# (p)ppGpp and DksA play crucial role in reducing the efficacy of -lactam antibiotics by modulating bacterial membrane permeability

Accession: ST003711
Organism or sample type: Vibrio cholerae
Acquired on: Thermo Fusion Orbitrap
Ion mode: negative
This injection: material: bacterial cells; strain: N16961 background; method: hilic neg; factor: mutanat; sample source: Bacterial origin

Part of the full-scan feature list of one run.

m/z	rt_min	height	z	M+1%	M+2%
187.0248	6.05	6.9e3	-	-	-
232.8834	6.08	5.4e4	-	-	-
132.8677	6.08	5.1e4	-	-	-
265.9954	6.08	4.2e4	-	-	-
380.0949	6.08	4.1e4	-	-	-
347.1097	6.08	3.7e4	-	-	-
244.0137	6.08	3.6e4	-	-	-
356.0156	6.08	3.4e4	-	-	-
466.9783	6.08	3.0e4	-	-	-
344.0403	6.08	2.4e4	-	-	-
555.1337	6.08	2.3e4	-	-	-
245.9712	6.08	2.1e4	-	-	-
183.9707	6.08	1.9e4	-	-	-
125.0243	6.08	1.8e4	-	-	-
134.8660	6.08	1.6e4	-	-	-
145.0141	6.08	1.5e4	-	-	-
192.9908	6.08	1.4e4	-	-	-
103.0035	6.08	1.4e4	-	-	-
215.1037	6.08	1.3e4	-	-	-
231.0987	6.08	1.3e4	-	-	-
136.8631	6.08	1.3e4	-	-	-
406.5430	6.08	1.3e4	-	-	-
383.0153	6.08	1.3e4	-	-	-
493.1089	6.08	1.2e4	-	-	-
340.0417	6.08	1.0e4	-	-	-
261.9870	6.08	9.3e3	-	-	-
344.1465	6.08	9.0e3	-	-	-
175.0724	6.08	8.8e3	-	-	-
144.0665	6.08	8.6e3	-	-	-
139.0399	6.08	7.8e3	-	-	-
491.9391	6.08	7.1e3	-	-	-
208.0017	6.08	7.0e3	-	-	-
98.9557	6.11	6.0e4	-	-	-
420.9963	6.11	3.3e4	-	-	-
330.0611	6.11	3.3e4	-	-	-
414.0211	6.11	3.1e4	-	-	-
411.0118	6.11	2.9e4	-	-	-
134.8645	6.11	2.4e4	-	-	-
526.1182	6.11	2.3e4	-	-	-
444.0235	6.11	2.2e4	-	-	-
123.9020	6.11	2.2e4	-	-	-
495.1016	6.11	2.2e4	-	-	-
242.9912	6.11	2.1e4	-	-	-
364.9353	6.11	2.1e4	-	-	-
474.1467	6.11	1.8e4	-	-	-
566.1234	6.11	1.8e4	-	-	-
306.9298	6.11	1.8e4	-	-	-
156.0665	6.11	1.6e4	-	-	-
260.0889	6.11	1.3e4	-	-	-
329.0216	6.11	1.3e4	-	-	-
385.0308	6.11	1.3e4	-	-	-
443.0363	6.11	1.3e4	-	-	-
110.9851	6.11	1.2e4	-	-	-
304.9141	6.11	9.7e3	-	-	-
531.0651	6.11	8.2e3	-	-	-
391.0212	6.11	7.8e3	-	-	-
321.0877	6.11	7.5e3	-	-	-
160.0614	6.14	5.0e4	-	-	-
618.0859	6.14	4.2e4	-	-	-
402.6678	6.14	3.3e4	2	41	-
343.0500	6.14	3.3e4	-	-	-
620.0538	6.14	3.3e4	-	-	-
196.9761	6.14	2.7e4	-	-	-
270.9318	6.14	2.4e4	-	-	-
274.1046	6.14	2.1e4	-	-	-
655.1606	6.14	1.7e4	-	-	-
404.1048	6.14	1.7e4	-	-	-
431.1044	6.14	1.7e4	-	-	-
726.2131	6.14	1.6e4	-	-	-
516.0542	6.14	1.6e4	-	-	-
687.1072	6.14	1.6e4	-	-	-
246.0175	6.14	1.3e4	-	-	-
459.6837	6.14	1.0e4	-	-	-
347.0530	6.14	8.7e3	-	-	-
169.8767	6.14	8.5e3	-	-	-
475.0628	6.14	8.2e3	-	-	-
396.9946	6.14	6.3e3	-	-	-
178.0721	6.14	4.7e3	-	-	-
215.0326	6.17	5.2e4	-	-	-
205.0354	6.17	4.6e4	-	-	-
588.6560	6.17	3.9e4	-	-	-
499.1073	6.17	3.9e4	-	-	-
405.0917	6.17	3.1e4	-	-	-
166.9750	6.17	2.9e4	-	-	-
483.0424	6.17	2.8e4	-	-	-
403.0761	6.17	2.7e4	-	-	-
493.0268	6.17	2.7e4	-	-	-
495.0425	6.17	2.6e4	-	-	-
213.0041	6.17	2.5e4	-	-	-
268.9162	6.17	2.5e4	-	-	-
289.1044	6.17	2.4e4	-	-	-
553.0480	6.17	2.3e4	-	-	-
463.0973	6.17	1.8e4	-	-	-
271.0340	6.17	1.7e4	-	-	-
497.0915	6.17	1.6e4	-	-	-
576.0753	6.17	1.5e4	-	-	-
518.0696	6.17	1.4e4	-	-	-
337.0557	6.17	1.4e4	-	-	-
171.0774	6.17	1.3e4	-	-	-
215.0674	6.17	1.2e4	-	-	-
287.0175	6.17	1.1e4	-	-	-
765.1004	6.17	8.3e3	-	-	-
217.0830	6.20	4.7e4	-	-	-
375.1159	6.20	4.4e4	-	-	-
485.0582	6.20	3.2e4	-	-	-
318.5118	6.20	3.0e4	-	-	-
334.1258	6.20	2.8e4	-	-	-
304.1151	6.20	2.6e4	-	-	-
543.0637	6.20	2.6e4	-	-	-
442.0525	6.20	2.5e4	-	-	-
603.6611	6.20	2.1e4	-	-	-
261.0018	6.20	1.5e4	-	-	-
338.0666	6.20	1.5e4	-	-	-
329.0305	6.20	1.4e4	-	-	-
136.9644	6.20	1.2e4	-	-	-
438.9815	6.20	1.2e4	-	-	-
351.0002	6.20	1.1e4	-	-	-
230.5298	6.20	1.1e4	-	-	-
99.0086	6.20	9.8e3	-	-	-
638.0310	6.20	9.5e3	-	-	-
319.0074	6.20	7.6e3	-	-	-
178.8414	6.20	5.1e3	-	-	-
243.0988	6.23	5.4e4	-	-	-
211.0014	6.23	4.8e4	-	-	-
245.1144	6.23	4.2e4	-	-	-
310.9940	6.23	2.8e4	-	-	-
164.0386	6.23	2.3e4	-	-	-
302.9447	6.23	2.0e4	-	-	-
472.0628	6.23	2.0e4	-	-	-
530.0685	6.23	1.9e4	-	-	-
306.9394	6.23	1.8e4	-	-	-
330.6047	6.23	1.5e4	-	-	-
311.0152	6.23	1.2e4	-	-	-
273.0019	6.23	1.2e4	-	-	-
243.0277	6.23	7.7e3	-	-	-
306.0498	6.23	7.0e3	-	-	-
384.9945	6.26	5.2e4	-	-	-
290.0996	6.26	4.6e4	-	-	-
364.9448	6.26	3.5e4	-	-	-
368.9996	6.26	3.4e4	-	-	-
88.9879	6.26	3.1e4	-	-	-
411.0214	6.26	3.1e4	-	-	-
320.1101	6.26	3.1e4	-	-	-
332.9552	6.26	2.6e4	-	-	-
308.9784	6.26	2.5e4	-	-	-
127.0512	6.26	2.2e4	-	-	-
526.9976	6.26	2.0e4	-	-	-
328.9374	6.26	2.0e4	-	-	-
227.1039	6.26	1.9e4	-	-	-
444.0328	6.26	1.9e4	-	-	-
573.0743	6.26	1.4e4	-	-	-
288.9969	6.26	1.3e4	-	-	-
334.9524	6.26	9.2e3	-	-	-
435.9821	6.26	7.7e3	-	-	-
226.0123	6.26	6.8e3	-	-	-
417.0208	6.26	5.9e3	-	-	-
212.9806	6.26	5.7e3	-	-	-
199.0013	6.29	5.6e4	-	-	-
324.9733	6.29	4.7e4	-	-	-
398.0261	6.29	4.7e4	-	-	-
291.0836	6.29	3.5e4	-	-	-
421.0058	6.29	2.1e4	-	-	-
426.0224	6.29	2.1e4	-	-	-
393.0444	6.29	2.0e4	-	-	-
243.0389	6.29	1.9e4	-	-	-
560.0791	6.29	1.9e4	-	-	-
310.9577	6.29	1.7e4	-	-	-
294.9628	6.29	1.7e4	-	-	-
426.0574	6.29	1.7e4	-	-	-
557.0083	6.29	1.7e4	-	-	-
462.9217	6.29	1.5e4	-	-	-
254.9005	6.29	1.3e4	-	-	-
241.0121	6.29	1.3e4	-	-	-
342.9840	6.29	1.0e4	-	-	-
404.9163	6.29	9.4e3	-	-	-
468.8880	6.29	7.0e3	-	-	-
245.0334	6.29	6.2e3	-	-	-
265.1481	6.29	5.0e3	-	-	-
415.0051	6.32	5.7e4	-	-	-
236.9572	6.32	4.9e4	-	-	-
184.9857	6.32	4.7e4	-	-	-
420.0217	6.32	4.1e4	-	-	-
161.0455	6.32	4.0e4	-	-	-
387.0101	6.32	3.6e4	-	-	-
174.9469	6.32	2.2e4	-	-	-
296.9784	6.32	2.2e4	-	-	-
358.9478	6.32	2.0e4	-	-	-
530.8884	6.32	2.0e4	-	-	-
445.0163	6.32	1.5e4	-	-	-
402.9951	6.32	1.5e4	-	-	-
341.0257	6.32	1.5e4	-	-	-
424.9660	6.32	1.5e4	-	-	-
654.9856	6.32	1.4e4	-	-	-
601.1392	6.32	1.3e4	-	-	-
354.9839	6.32	1.3e4	-	-	-
514.9143	6.32	1.3e4	-	-	-
179.0560	6.32	1.2e4	-	-	-
214.9963	6.32	1.1e4	-	-	-
764.7984	6.32	1.0e4	-	-	-
366.9603	6.32	9.8e3	-	-	-
549.0631	6.32	9.4e3	-	-	-
214.0116	6.32	9.3e3	-	-	-
334.9343	6.32	8.9e3	-	-	-
116.9828	6.32	8.8e3	-	-	-
238.9057	6.32	7.3e3	-	-	-
319.0438	6.32	6.6e3	-	-	-
432.9114	6.32	6.2e3	-	-	-
179.0197	6.32	6.0e3	-	-	-
118.0409	6.32	5.5e3	-	-	-
590.9094	6.35	4.3e4	-	-	-
252.9522	6.35	3.6e4	-	-	-
216.9285	6.35	2.9e4	-	-	-
526.8334	6.35	2.4e4	-	-	-
113.0355	6.35	2.1e4	-	-	-
378.9815	6.35	2.0e4	-	-	-
266.0705	6.35	1.9e4	-	-	-
180.0877	6.35	1.8e4	-	-	-
726.8425	6.35	1.7e4	-	-	-
688.8864	6.35	1.7e4	-	-	-
306.0667	6.35	1.7e4	-	-	-
537.0630	6.35	1.7e4	-	-	-
610.0116	6.35	1.7e4	-	-	-
385.0656	6.35	1.6e4	-	-	-
476.9584	6.35	1.6e4	-	-	-
198.9179	6.35	1.6e4	-	-	-
390.9005	6.35	1.6e4	-	-	-
554.3072	6.35	1.5e4	-	-	-
421.0754	6.35	1.4e4	-	-	-
709.1220	6.35	1.4e4	-	-	-
230.9913	6.35	1.3e4	-	-	-
741.8897	6.35	1.3e4	-	-	-
444.0680	6.35	1.3e4	-	-	-
196.9508	6.35	1.2e4	-	-	-
460.0278	6.35	1.1e4	-	-	-
574.9355	6.35	1.0e4	-	-	-
197.8951	6.35	9.4e3	-	-	-
221.0668	6.35	8.9e3	-	-	-
752.9618	6.35	8.6e3	-	-	-
386.0625	6.35	8.4e3	-	-	-
824.8193	6.35	8.4e3	-	-	-
624.8106	6.35	8.2e3	-	-	-
95.0249	6.35	6.7e3	-	-	-
447.9585	6.38	5.6e4	-	-	-
545.9355	6.38	3.3e4	-	-	-
507.9795	6.38	3.2e4	-	-	-
98.9737	6.38	2.5e4	-	-	-
410.0026	6.38	2.2e4	-	-	-
334.0077	6.38	2.1e4	-	-	-
429.1046	6.38	2.0e4	-	-	-
643.9124	6.38	1.9e4	-	-	-
131.0825	6.38	1.9e4	-	-	-
587.0911	6.38	1.7e4	-	-	-
670.0330	6.38	1.6e4	-	-	-
431.9846	6.38	1.5e4	-	-	-
512.0345	6.38	1.3e4	-	-	-
779.8454	6.38	1.3e4	-	-	-
707.9890	6.38	1.2e4	-	-	-
215.0458	6.38	1.2e4	-	-	-
605.9569	6.38	9.0e3	-	-	-
198.0173	6.38	8.3e3	-	-	-
423.9143	6.38	6.3e3	-	-	-
500.6577	6.38	5.9e3	-	-	-
257.2399	6.38	5.1e3	-	-	-
798.6994	6.38	4.8e3	-	-	-
135.9708	6.38	4.7e3	-	-	-
178.9726	6.41	5.5e4	-	-	-
258.0386	6.41	3.0e4	-	-	-
214.8919	6.41	3.0e4	-	-	-
174.0884	6.41	2.8e4	-	-	-
558.1821	6.41	2.4e4	-	-	-
187.1088	6.41	2.3e4	-	-	-
583.8914	6.41	2.2e4	-	-	-
628.8654	6.41	2.1e4	-	-	-
485.9144	6.41	2.1e4	-	-	-
296.0518	6.41	1.9e4	-	-	-
193.0240	6.41	1.6e4	-	-	-
681.8685	6.41	1.5e4	-	-	-
287.9815	6.41	1.3e4	-	-	-
666.8210	6.41	1.0e4	-	-	-
567.9175	6.41	9.8e3	-	-	-
469.9403	6.41	9.4e3	-	-	-
252.0393	6.41	8.6e3	-	-	-
96.9811	6.41	7.5e3	-	-	-
166.0508	6.41	7.4e3	-	-	-
748.8238	6.41	6.4e3	-	-	-
380.0155	6.41	4.8e3	-	-	-
650.8473	6.41	4.8e3	-	-	-
356.0157	6.41	4.7e3	-	-	-
289.1156	6.43	3.6e4	-	-	-
564.7894	6.43	3.1e4	-	-	-
498.1610	6.43	1.7e4	-	-	-
700.7224	6.43	1.6e4	-	-	-
662.7665	6.43	1.3e4	-	-	-
684.7485	6.43	1.2e4	-	-	-
234.9006	6.43	1.1e4	-	-	-
612.8913	6.43	9.3e3	-	-	-
164.9569	6.43	7.0e3	-	-	-
349.0542	6.43	6.8e3	-	-	-
786.7805	6.43	5.8e3	-	-	-
153.0304	6.43	5.3e3	-	-	-
466.8123	6.46	4.2e4	-	-	-
314.9057	6.46	3.7e4	-	-	-
439.0964	6.46	2.4e4	-	-	-
602.7454	6.46	2.4e4	-	-	-
548.8156	6.46	1.3e4	-	-	-
332.8778	6.46	1.2e4	-	-	-
738.6785	6.46	1.0e4	-	-	-
350.8249	6.46	9.5e3	-	-	-
525.1010	6.46	8.9e3	-	-	-
246.9502	6.46	5.9e3	-	-	-
215.0099	6.46	5.7e3	-	-	-
608.7535	6.46	5.3e3	-	-	-
165.0192	6.49	4.9e4	-	-	-
178.0720	6.49	3.9e4	-	-	-
352.8616	6.49	3.3e4	-	-	-
488.7943	6.49	2.1e4	-	-	-
450.8384	6.49	2.0e4	-	-	-
640.7013	6.49	1.5e4	-	-	-
586.7715	6.49	1.5e4	-	-	-
624.7277	6.49	1.2e4	-	-	-
312.8689	6.49	1.2e4	-	-	-
406.7913	6.49	1.1e4	-	-	-
373.2095	6.49	1.0e4	-	-	-
760.6604	6.49	1.0e4	-	-	-
542.7243	6.49	8.9e3	-	-	-
722.7049	6.49	8.3e3	-	-	-
288.8246	6.49	8.2e3	-	-	-
463.0368	6.49	7.6e3	-	-	-
698.6599	6.49	6.5e3	-	-	-
776.6336	6.49	6.4e3	-	-	-
714.6337	6.49	5.1e3	-	-	-
642.6998	6.49	4.7e3	-	-	-
504.7683	6.52	3.2e4	-	-	-
442.7680	6.52	2.9e4	-	-	-
172.8990	6.52	2.4e4	-	-	-
426.7940	6.52	2.0e4	3	103	-
444.7656	6.52	1.8e4	-	-	-
228.0280	6.52	1.4e4	-	-	-
578.7009	6.52	1.4e4	-	-	-
562.7270	6.52	1.4e4	-	-	-
382.7652	6.52	1.3e4	-	-	-
480.7240	6.52	1.2e4	-	-	-
526.7502	6.52	9.9e3	-	-	-
390.8174	6.52	9.7e3	-	-	-
196.9447	6.52	9.7e3	-	-	-
600.6832	6.52	8.2e3	-	-	-
678.6570	6.52	8.1e3	-	-	-
96.0089	6.52	6.9e3	-	-	-
110.0246	6.52	6.4e3	-	-	-
472.8205	6.52	6.3e3	-	-	-
744.6859	6.52	5.3e3	-	-	-
564.7247	6.52	5.3e3	-	-	-
300.8901	6.52	5.3e3	-	-	-
336.8877	6.52	5.1e3	-	-	-
570.7975	6.52	5.0e3	-	-	-
736.6166	6.52	4.9e3	-	-	-
274.1775	6.55	4.9e4	1	15	-
308.8326	6.55	2.1e4	-	-	-
180.9309	6.55	1.9e4	-	-	-
214.1561	6.55	1.4e4	-	-	-
288.1567	6.55	1.3e4	-	-	-
268.8794	6.55	1.2e4	-	-	-
276.9499	6.55	1.2e4	-	-	-
328.8173	6.55	1.1e4	-	-	-
464.7499	6.55	1.1e4	-	-	-
428.7916	6.55	9.2e3	-	-	-
156.9252	6.55	9.1e3	-	-	-
580.6986	6.55	8.1e3	-	-	-
500.7269	6.55	7.9e3	-	-	-
171.0661	6.55	7.6e3	-	-	-
185.1547	6.55	7.0e3	-	-	-
420.7213	6.55	6.7e3	-	-	-
234.1582	6.55	6.6e3	-	-	-
616.6569	6.55	6.5e3	-	-	-
203.0231	6.55	5.9e3	-	-	-
662.6833	6.55	5.7e3	-	-	-
112.0232	6.55	5.7e3	-	-	-
636.6597	6.55	4.8e3	-	-	-
618.6549	6.55	4.7e3	-	-	-
306.8352	6.58	4.2e4	-	-	-
242.0436	6.58	1.6e4	-	-	-
194.9059	6.58	9.0e3	-	-	-
117.0555	6.58	7.1e3	-	-	-
298.9318	6.58	6.6e3	-	-	-
502.7242	6.58	6.6e3	-	-	-
402.7497	6.58	6.4e3	-	-	-
518.6982	6.58	6.3e3	-	-	-
141.0920	6.58	6.2e3	-	-	-
78.9187	6.58	5.6e3	-	-	-
141.0555	6.58	5.0e3	-	-	-
390.7969	6.58	4.8e3	-	-	-
155.0712	6.58	4.8e3	-	-	-
154.9281	6.61	2.6e4	-	-	-
404.8123	6.61	2.0e4	-	-	-
282.7908	6.61	1.2e4	-	-	-
406.8098	6.61	1.2e4	-	-	-
387.2251	6.61	1.1e4	-	-	-
366.8565	6.61	7.7e3	-	-	-
185.0819	6.61	7.7e3	-	-	-
279.2331	6.61	7.5e3	-	-	-
